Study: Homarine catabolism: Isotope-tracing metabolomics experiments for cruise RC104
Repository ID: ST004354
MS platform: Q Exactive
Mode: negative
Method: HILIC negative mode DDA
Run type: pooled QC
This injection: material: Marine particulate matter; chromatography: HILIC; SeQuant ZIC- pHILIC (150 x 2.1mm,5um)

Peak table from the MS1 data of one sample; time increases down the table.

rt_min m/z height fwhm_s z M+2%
1.56 157.051 4.3e4 25 - -
1.56 269.212 3.2e4 13 - -
1.56 108.055 2.9e4 19 - -
1.56 309.207 2.4e4 23 - -
1.56 345.170 2.2e4 22 - -
1.56 303.160 2.0e4 12 - -
1.56 135.066 1.6e4 19 - -
1.56 211.786 1.5e4 13 - -
1.56 119.010 1.5e4 9 - -
1.56 301.144 1.4e4 7 - -
1.56 273.186 1.3e4 12 - -
1.59 305.175 7.4e4 26 1 -
1.59 249.149 2.3e4 20 - -
1.59 185.154 2.3e4 15 - -
1.59 127.896 1.8e4 27 - -
1.61 281.175 4.0e4 14 - -
1.61 225.112 3.5e4 8 - -
1.61 61.002 1.8e4 70 - -
1.61 134.865 1.8e4 53 - -
1.61 101.980 1.7e4 15 - -
1.61 207.029 1.6e4 8 - -
1.61 187.133 1.5e4 45 - -
1.64 123.901 8.5e4 161 - -
1.64 349.202 8.3e4 28 - -
1.64 283.191 3.9e4 14 - -
1.64 321.170 3.0e4 25 - -
1.64 121.028 2.6e4 12 - -
1.64 288.997 1.9e4 11 - -
1.64 332.194 1.4e4 22 - -
1.66 206.078 6.5e4 15 - -
1.66 165.040 5.1e4 18 - -
1.66 173.117 4.7e4 18 - -
1.66 165.091 4.4e4 19 - -
1.66 249.032 3.2e4 11 - -
1.66 377.233 2.3e4 19 - -
1.66 405.176 1.9e4 25 - -
1.66 280.163 1.9e4 20 - -
1.66 235.133 1.4e4 27 - -
1.66 215.128 1.3e4 7 - -
1.68 199.097 3.1e4 26 - -
1.68 221.117 2.0e4 24 - -
1.68 61.026 1.8e4 94 - -
1.68 129.014 1.6e4 24 - -
1.68 239.128 1.4e4 28 - -
1.70 61.115 9.9e4 18 - -
1.70 61.001 9.7e4 10 - -
1.70 173.005 3.2e4 14 - -
1.70 271.085 2.7e4 13 - -
1.70 221.081 2.0e4 24 - -
1.70 319.155 1.7e4 30 - -
1.70 62.993 1.3e4 23 - -
1.70 331.155 1.3e4 19 - -
1.72 145.051 9.8e4 10 - -
1.72 105.044 8.9e4 9 - -
1.72 279.160 7.8e4 25 - -
1.72 157.051 4.4e4 10 - -
1.72 122.035 3.4e4 26 - -
1.72 153.091 3.4e4 21 - -
1.72 177.091 3.3e4 19 - -
1.72 93.008 3.3e4 11 - -
1.72 66.008 2.7e4 10 - -
1.72 177.077 2.4e4 39 - -
1.72 189.077 2.3e4 7 - -
1.72 123.019 2.0e4 18 - -
1.72 107.037 1.8e4 29 - -
1.72 313.144 1.7e4 7 - -
1.72 200.093 1.7e4 11 - -
1.72 505.228 1.6e4 20 - -
1.72 135.055 1.5e4 8 - -
1.72 138.030 1.4e4 32 - -
1.72 119.024 1.3e4 21 - -
1.72 267.123 1.3e4 37 - -
1.72 361.165 1.3e4 34 - -
1.75 107.024 4.2e4 11 - -
1.75 277.144 3.1e4 34 - -
1.75 207.102 2.8e4 15 - -
1.75 114.018 2.8e4 12 - -
1.75 61.014 1.7e4 59 - -
1.75 215.092 1.3e4 15 - -
1.77 319.139 1.1e5 14 1 -
1.77 173.022 4.5e4 9 - -
1.77 363.181 2.2e4 39 - -
1.77 459.187 1.9e4 18 - -
1.77 350.205 1.8e4 23 - -
1.77 379.176 1.5e4 22 - -
1.77 209.117 1.5e4 8 - -
1.77 285.207 1.3e4 18 - -
1.80 201.112 1.8e4 31 - -
1.80 253.144 1.6e4 53 - -
1.80 61.036 1.3e4 14 - -
1.82 179.034 3.6e4 33 - -
1.82 195.102 2.9e4 17 - -
1.82 193.070 2.8e4 15 - -
1.82 146.096 2.1e4 29 - -
1.82 61.016 2.0e4 12 - -
1.82 163.075 1.9e4 44 - -
1.82 293.139 1.7e4 31 - -
1.84 61.001 1.2e5 6 - -
1.84 223.133 4.1e4 15 - -
1.84 295.155 2.8e4 31 - -
1.84 505.192 1.9e4 14 - -
1.84 337.165 1.7e4 29 - -
1.84 151.075 1.6e4 41 - -
1.84 99.044 1.6e4 50 - -
1.84 211.097 1.5e4 5 - -
1.87 197.081 6.0e4 30 - -
1.87 365.196 5.1e4 34 - -
1.87 159.006 4.5e4 11 - -
1.87 225.007 2.7e4 29 - -
1.87 159.084 2.3e4 22 - -
1.87 153.022 2.1e4 21 - -
1.87 435.187 1.8e4 11 - -
1.89 375.165 1.6e4 20 - -
1.89 391.212 1.6e4 21 - -
1.89 279.123 1.6e4 29 - -
1.89 211.066 1.4e4 21 - -
1.91 211.279 4.8e4 18 - -
1.91 222.091 4.6e4 18 - -
1.91 61.017 3.7e4 10 - -
1.91 213.160 2.1e4 18 - -
1.91 90.008 1.9e4 30 - -
1.91 157.010 1.6e4 34 - -
1.91 156.056 1.5e4 29 - -
1.93 243.171 5.0e4 19 - -
1.93 277.155 2.6e4 25 - -
1.93 253.108 2.0e4 25 - -
1.93 139.075 1.9e4 30 - -
1.93 135.055 1.3e4 14 - -
1.96 147.084 2.9e4 25 - -
1.96 326.244 1.8e4 13 - -
1.96 201.149 1.7e4 14 - -
1.96 215.067 1.3e4 15 - -
1.98 323.186 4.5e4 29 - -
1.98 76.987 2.6e4 7 - -
1.98 209.118 2.2e4 14 - -
2.00 112.984 4.3e4 13 - -
2.00 172.062 1.8e4 7 - -
2.00 135.035 1.7e4 10 - -
2.00 193.013 1.6e4 20 - -
2.00 101.034 1.5e4 64 - -
2.00 241.107 1.5e4 12 - -
2.00 335.150 1.3e4 14 - -
2.00 164.082 1.3e4 7 - -
2.00 237.113 1.3e4 23 - -
2.03 183.011 8.8e4 21 - -
2.03 213.963 5.3e4 29 - -
2.03 329.124 3.9e4 14 - -
2.03 125.899 3.8e4 110 - -
2.03 84.027 1.6e4 56 - -
2.03 212.361 1.3e4 5 - -
2.05 325.202 5.6e4 15 - -
2.05 228.091 3.9e4 14 - -
2.05 61.017 2.9e4 8 - -
2.07 227.092 8.7e4 11 - -
2.07 83.049 4.5e4 14 - -
2.07 187.023 4.2e4 8 - -
2.07 514.323 3.1e4 31 - -
2.07 145.086 3.1e4 19 - -
2.07 137.060 2.6e4 16 - -
2.07 199.133 2.4e4 33 - -
2.07 239.092 2.0e4 34 - -
2.07 273.098 1.9e4 23 - -
2.10 212.017 3.7e4 49 - -
2.10 451.328 2.3e4 19 - -
2.12 255.087 3.0e4 21 - -
2.12 281.139 1.8e4 23 - -
2.12 160.051 1.5e4 23 - -
2.12 310.877 1.4e4 15 - -
2.12 326.205 1.4e4 15 - -
2.14 61.001 1.1e5 21 - -
2.14 199.006 6.2e4 20 - -
2.14 125.059 4.3e4 23 - -
2.14 627.408 1.7e4 12 - -
2.14 117.044 1.6e4 23 - -
2.14 219.102 1.5e4 23 - -
2.14 119.060 1.4e4 16 - -
2.17 129.054 5.1e4 24 - -
2.17 193.107 4.1e4 16 - -
2.17 263.140 1.7e4 19 - -
2.17 165.018 1.6e4 37 - -
2.17 117.091 1.6e4 27 - -
2.17 153.055 1.3e4 27 - -
2.18 179.037 5.1e4 18 - -
2.18 197.118 3.9e4 11 - -
2.18 228.160 3.9e4 9 - -
2.18 137.023 2.9e4 8 - -
2.18 193.050 1.9e4 45 - -
2.18 261.127 1.8e4 12 - -
2.18 217.041 1.8e4 15 - -
2.18 114.933 1.6e4 43 - -
2.21 171.102 9.7e4 30 1 -
2.21 229.155 6.1e4 16 - -
2.21 375.129 5.3e4 15 1 -
2.21 105.054 2.6e4 19 - -
2.21 61.016 2.2e4 14 - -
2.21 175.096 1.3e4 9 - -
2.23 401.240 3.0e4 23 - -
2.23 98.965 2.2e4 67 - -
2.23 368.215 1.3e4 19 - -
2.25 61.115 6.4e4 6 - -
2.25 211.279 4.0e4 8 - -
2.25 125.023 2.0e4 17 - -
2.25 153.018 1.7e4 21 - -
2.25 87.007 1.3e4 88 - -
2.28 74.989 3.4e4 16 - -
2.28 185.117 2.0e4 17 - -
2.28 167.070 2.0e4 41 - -
2.28 287.128 1.9e4 8 - -
2.28 173.007 1.5e4 6 - -
2.28 144.044 1.5e4 26 - -
2.28 123.080 1.3e4 12 - -
2.30 367.212 6.2e4 19 - -
2.30 305.124 5.1e4 10 1 -
2.30 338.245 4.1e4 19 - -
2.30 93.000 3.9e4 18 - -
2.30 61.036 3.9e4 13 - -
2.30 301.202 3.7e4 11 - -
2.30 92.020 3.6e4 18 - -
2.30 208.075 2.4e4 8 - -
2.30 330.203 1.8e4 9 - -
2.30 189.112 1.7e4 11 - -
2.32 299.186 3.4e4 11 - -
2.32 180.033 3.0e4 16 - -
2.32 163.039 2.6e4 16 - -
2.32 164.034 2.4e4 17 - -
2.32 360.239 2.0e4 8 - -
2.32 156.995 1.7e4 13 - -
2.35 224.984 4.9e4 30 - -
2.35 241.071 3.8e4 9 - -
2.35 179.054 3.8e4 11 - -
2.35 138.018 3.6e4 28 - -
2.35 97.028 2.2e4 8 - -
2.35 61.014 2.0e4 26 - -
2.35 239.092 1.5e4 9 - -
2.35 337.150 1.5e4 8 - -
2.37 61.000 1.2e5 15 - -
2.37 431.174 4.6e4 6 - -
2.37 214.144 4.4e4 5 - -
2.37 379.115 2.9e4 11 - -
2.37 113.059 2.7e4 9 - -
2.37 137.060 2.4e4 12 - -
2.37 111.044 2.3e4 26 - -
2.37 165.091 2.1e4 6 - -
2.37 203.092 2.1e4 8 - -
2.37 357.214 2.0e4 5 - -
2.37 149.000 1.6e4 15 - -
2.37 286.177 1.6e4 11 - -
2.37 107.049 1.5e4 71 - -
2.37 195.065 1.5e4 13 - -
2.37 185.045 1.3e4 15 - -
2.39 135.044 9.4e4 6 - -
2.39 173.117 8.5e4 5 - -
2.39 169.086 7.3e4 9 - -
2.39 143.070 6.6e4 6 - -
2.39 245.102 6.5e4 6 - -
2.39 181.086 6.0e4 6 - -
2.39 171.065 5.6e4 6 - -
2.39 185.081 5.3e4 8 - -
2.39 227.139 5.3e4 5 - -
2.39 187.060 4.6e4 8 - -
2.39 351.129 4.5e4 6 - -
2.39 201.076 4.4e4 8 - -
2.39 161.081 4.2e4 8 - -
2.39 159.065 3.9e4 8 - -
2.39 149.096 3.8e4 6 - -
2.39 213.043 3.8e4 11 - -
2.39 83.049 3.6e4 6 - -
2.39 291.108 3.5e4 5 - -
2.39 217.107 3.5e4 5 - -
2.39 383.207 3.3e4 6 - -
2.39 381.191 3.1e4 11 - -
2.39 339.181 3.1e4 6 - -
2.39 211.097 3.0e4 9 - -
2.39 391.160 2.9e4 5 - -
2.39 183.065 2.9e4 8 - -
2.39 201.112 2.7e4 6 - -
2.39 225.076 2.7e4 20 - -
2.39 151.039 2.7e4 15 - -
2.39 311.150 2.7e4 11 - -
2.39 127.039 2.6e4 6 - -
2.39 316.125 2.6e4 6 - -
2.39 169.050 2.6e4 6 - -
2.39 93.018 2.4e4 13 - -
2.39 187.097 2.4e4 15 - -
2.39 109.065 2.4e4 5 - -
2.39 127.075 2.4e4 6 - -
2.39 399.202 2.3e4 5 - -
2.39 223.097 2.3e4 15 - -
2.39 363.129 2.0e4 6 - -
2.39 199.104 1.9e4 8 - -
2.39 341.196 1.8e4 8 - -
2.39 139.039 1.8e4 5 - -
2.39 243.087 1.7e4 20 - -
2.39 126.904 1.7e4 41 - -
2.39 229.071 1.6e4 17 - -
2.39 379.176 1.5e4 5 - -
2.39 213.112 1.4e4 37 - -
2.39 192.033 1.3e4 9 - -
2.41 261.134 1.2e5 5 - -
2.41 202.075 8.3e4 4 - -
2.41 207.102 7.6e4 4 - -
2.41 208.110 5.6e4 6 - -
2.41 201.124 5.2e4 7 - -
2.41 115.039 5.0e4 12 - -
2.41 314.084 3.7e4 5 - -
2.41 159.102 3.3e4 13 - -
2.41 238.127 3.2e4 9 - -
2.41 259.082 3.1e4 9 - -
2.41 215.092 2.9e4 12 - -
2.41 195.067 2.9e4 4 - -
2.41 397.186 2.6e4 8 - -
2.41 370.234 2.6e4 5 - -
2.41 231.087 2.3e4 8 - -
2.41 141.054 2.1e4 20 - -
2.41 313.165 2.1e4 9 - -
2.41 123.044 1.9e4 19 - -
2.41 179.070 1.9e4 9 - -
2.41 321.118 1.9e4 5 - -
2.41 121.065 1.4e4 51 - -
2.41 241.107 1.3e4 19 - -
2.43 265.129 8.8e4 5 - -
2.43 178.026 3.2e4 8 - -
2.43 212.132 2.6e4 24 - -
2.43 188.092 2.0e4 21 - -
2.43 75.993 1.5e4 50 - -
2.45 209.045 5.4e4 12 - -
2.45 357.061 4.0e4 7 - -
2.45 99.924 3.3e4 22 - -
2.48 145.051 1.1e5 7 - -
2.48 90.970 8.6e4 39 - -
2.48 194.905 2.5e4 23 - -
2.50 61.001 5.9e4 6 - -
2.50 143.914 2.8e4 15 - -
2.50 135.055 1.8e4 24 - -
2.50 160.051 1.7e4 19 - -
2.50 180.071 1.7e4 19 - -
2.50 212.123 1.6e4 63 - -
2.50 161.046 1.6e4 23 - -
2.50 118.941 1.6e4 11 - -
2.52 171.067 4.9e4 15 - -
2.52 246.929 3.7e4 40 - -
2.52 94.028 2.9e4 32 - -
2.52 116.024 2.3e4 9 - -
2.52 189.077 1.9e4 22 - -
2.52 90.932 1.7e4 23 - -
2.54 140.964 5.6e4 114 - -
2.54 361.150 2.0e4 18 - -
2.54 94.992 1.6e4 12 - -
2.54 225.088 1.3e4 10 - -
2.56 74.992 8.9e4 171 - -
2.56 61.115 7.7e4 20 - -
2.56 133.051 7.2e4 15 - -
2.56 203.055 1.9e4 28 - -
2.56 113.034 1.8e4 39 - -
2.56 161.082 1.6e4 7 - -
2.56 156.056 1.6e4 14 - -
2.56 123.019 1.4e4 27 - -
2.56 150.030 1.3e4 36 - -
2.59 136.050 1.1e5 16 - -
2.59 123.055 1.0e5 20 - -
2.59 131.035 9.3e4 9 - -
2.59 148.050 9.1e4 18 - -
2.59 163.061 9.0e4 11 - -
2.59 134.035 8.8e4 19 - -
2.59 121.051 8.6e4 14 - -
2.59 130.040 8.5e4 12 - -
2.59 150.066 7.9e4 18 - -
2.59 124.050 7.6e4 16 - -
2.59 122.035 7.2e4 16 - -
2.59 147.066 7.2e4 12 - -
2.59 118.040 7.1e4 15 - -
2.59 157.051 6.7e4 11 - -
2.59 159.066 6.6e4 9 - -
2.59 99.019 5.7e4 15 - -
2.59 108.019 5.5e4 11 - -
2.59 93.008 5.2e4 9 - -
2.59 186.078 5.1e4 14 - -
2.59 96.055 4.9e4 20 - -
2.59 175.062 4.7e4 9 - -
2.59 162.066 4.5e4 12 - -
2.59 65.997 4.5e4 22 - -
2.59 134.071 4.4e4 9 - -
2.59 66.008 4.0e4 19 - -
2.59 177.077 4.0e4 9 - -
2.59 138.066 3.9e4 22 - -
2.59 146.071 3.6e4 15 - -
2.59 108.055 3.5e4 20 - -
2.59 135.066 3.5e4 9 - -
2.59 172.062 3.5e4 11 - -
2.59 144.056 3.2e4 23 - -
2.59 149.046 3.0e4 23 - -
2.59 117.927 2.9e4 22 - -
2.59 90.008 2.7e4 15 - -
2.59 119.060 2.6e4 16 - -
2.59 84.019 2.4e4 7 - -
2.59 216.088 2.3e4 8 - -
2.59 96.008 2.2e4 68 - -
2.59 98.035 2.2e4 15 - -
2.59 69.008 2.2e4 18 - -
2.59 160.062 2.1e4 8 - -
